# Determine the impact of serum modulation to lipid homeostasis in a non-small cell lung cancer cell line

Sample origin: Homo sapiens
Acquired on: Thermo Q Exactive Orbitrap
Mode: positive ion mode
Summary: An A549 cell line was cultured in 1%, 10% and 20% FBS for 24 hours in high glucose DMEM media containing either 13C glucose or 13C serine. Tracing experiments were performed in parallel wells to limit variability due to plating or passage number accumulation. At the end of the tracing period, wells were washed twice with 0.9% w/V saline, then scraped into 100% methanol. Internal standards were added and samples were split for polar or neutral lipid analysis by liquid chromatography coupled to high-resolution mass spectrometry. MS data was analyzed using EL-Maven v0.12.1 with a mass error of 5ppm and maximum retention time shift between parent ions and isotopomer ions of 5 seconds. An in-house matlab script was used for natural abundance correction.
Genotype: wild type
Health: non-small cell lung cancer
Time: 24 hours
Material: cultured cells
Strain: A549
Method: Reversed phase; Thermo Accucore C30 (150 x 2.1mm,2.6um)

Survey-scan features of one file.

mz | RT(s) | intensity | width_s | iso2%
884.818 | 1435 | 1.1e5 | 19 | -
941.857 | 1435 | 1.1e5 | 7 | 63
906.821 | 1435 | 7.7e4 | 6 | -
937.843 | 1435 | 1.5e5 | 8 | -
936.839 | 1435 | 1.0e5 | 7 | -
934.833 | 1435 | 8.0e4 | 8 | -
607.456 | 1436 | 6.6e4 | 17 | -
932.828 | 1436 | 6.2e4 | 3 | -
732.598 | 1436 | 7.5e4 | 5 | -
363.252 | 1436 | 7.0e4 | 36 | -
938.847 | 1437 | 1.2e5 | 7 | -
519.137 | 1437 | 7.9e4 | 223 | -
508.188 | 1437 | 6.3e4 | 10 | -
543.339 | 1438 | 7.8e4 | 29 | -
407.269 | 1438 | 6.1e4 | 31 | -
892.540 | 1438 | 7.3e4 | 24 | -
389.250 | 1438 | 7.1e4 | 9 | -
464.130 | 1439 | 6.3e4 | 12 | -
453.238 | 1439 | 7.4e4 | 10 | -
257.153 | 1440 | 6.6e4 | 6 | -
438.306 | 1440 | 7.2e4 | 294 | -
1239.343 | 1441 | 1.1e5 | 7 | -
913.846 | 1441 | 7.9e4 | 5 | -
541.793 | 1442 | 6.4e4 | 6 | -
491.373 | 1442 | 7.8e4 | 16 | -
528.373 | 1442 | 7.4e4 | 29 | -
589.588 | 1442 | 7.1e4 | 28 | -
336.325 | 1443 | 6.2e4 | 33 | -
898.787 | 1443 | 2.5e5 | 7 | -
369.428 | 1443 | 8.6e4 | 323 | -
922.866 | 1444 | 7.7e4 | 3 | -
673.492 | 1444 | 6.1e4 | 8 | -
505.496 | 1445 | 7.0e4 | 7 | -
977.834 | 1445 | 6.9e4 | 7 | -
281.153 | 1445 | 6.7e4 | 17 | -
334.185 | 1445 | 6.1e4 | 22 | -
255.174 | 1445 | 6.4e4 | 3 | -
979.842 | 1446 | 2.0e5 | 8 | -
512.378 | 1446 | 1.1e5 | 125 | -
892.815 | 1446 | 7.6e4 | 7 | -
613.162 | 1446 | 7.4e4 | 29 | -
910.256 | 1446 | 9.5e4 | 60 | -
1228.298 | 1446 | 8.0e4 | 52 | -
449.432 | 1446 | 6.4e4 | 7 | -
321.314 | 1446 | 6.1e4 | 35 | -
891.811 | 1447 | 1.9e5 | 9 | -
888.801 | 1447 | 7.4e4 | 8 | -
277.082 | 1447 | 7.0e4 | 22 | -
984.274 | 1447 | 6.8e4 | 17 | -
871.815 | 1448 | 6.8e4 | 3 | -
638.627 | 1448 | 6.1e4 | 25 | -
862.785 | 1449 | 1.7e5 | 9 | 31
870.836 | 1449 | 1.6e5 | 6 | -
959.847 | 1449 | 1.2e5 | 8 | -
875.828 | 1449 | 9.8e4 | 9 | 69
568.533 | 1449 | 8.8e4 | 6 | -
925.270 | 1449 | 7.0e4 | 15 | -
865.795 | 1449 | 2.2e5 | 9 | 34
862.730 | 1449 | 1.6e5 | 6 | -
967.874 | 1449 | 1.3e5 | 6 | 60
958.782 | 1449 | 1.2e5 | 7 | 58
840.795 | 1449 | 1.1e5 | 7 | -
873.822 | 1449 | 8.8e4 | 6 | -
327.141 | 1449 | 7.1e4 | 15 | -
496.348 | 1449 | 6.2e4 | 24 | -
963.859 | 1450 | 2.5e5 | 7 | 77
961.853 | 1450 | 1.9e5 | 6 | -
836.769 | 1450 | 1.2e5 | 10 | -
950.816 | 1450 | 2.5e5 | 7 | -
930.828 | 1450 | 2.0e5 | 8 | -
631.192 | 1450 | 7.0e4 | 31 | -
924.802 | 1451 | 1.9e5 | 8 | -
947.878 | 1451 | 1.1e5 | 8 | -
839.780 | 1451 | 1.0e5 | 10 | -
322.176 | 1451 | 7.7e4 | 5 | -
931.832 | 1451 | 1.9e5 | 9 | -
1292.311 | 1451 | 7.9e4 | 31 | -
837.772 | 1451 | 7.4e4 | 10 | -
1186.288 | 1451 | 6.5e4 | 9 | -
847.805 | 1451 | 6.1e4 | 6 | -
937.846 | 1452 | 2.3e5 | 7 | 84
926.816 | 1452 | 1.5e5 | 8 | -
915.851 | 1452 | 7.9e4 | 6 | -
935.840 | 1453 | 2.0e5 | 6 | -
941.859 | 1453 | 1.5e5 | 7 | 71
911.837 | 1453 | 8.1e4 | 16 | -
948.883 | 1453 | 7.5e4 | 5 | -
929.825 | 1453 | 2.7e5 | 9 | -
945.873 | 1453 | 8.4e4 | 5 | -
311.146 | 1453 | 6.5e4 | 27 | -
892.540 | 1453 | 6.0e4 | 12 | -
933.835 | 1454 | 1.4e5 | 8 | -
815.708 | 1454 | 1.2e5 | 9 | -
888.746 | 1454 | 1.1e5 | 6 | -
913.844 | 1454 | 9.9e4 | 9 | -
866.811 | 1454 | 9.7e4 | 6 | -
909.830 | 1454 | 7.0e4 | 6 | -
895.848 | 1456 | 1.7e5 | 6 | -
621.598 | 1456 | 7.2e4 | 40 | -
838.785 | 1456 | 6.6e4 | 23 | -
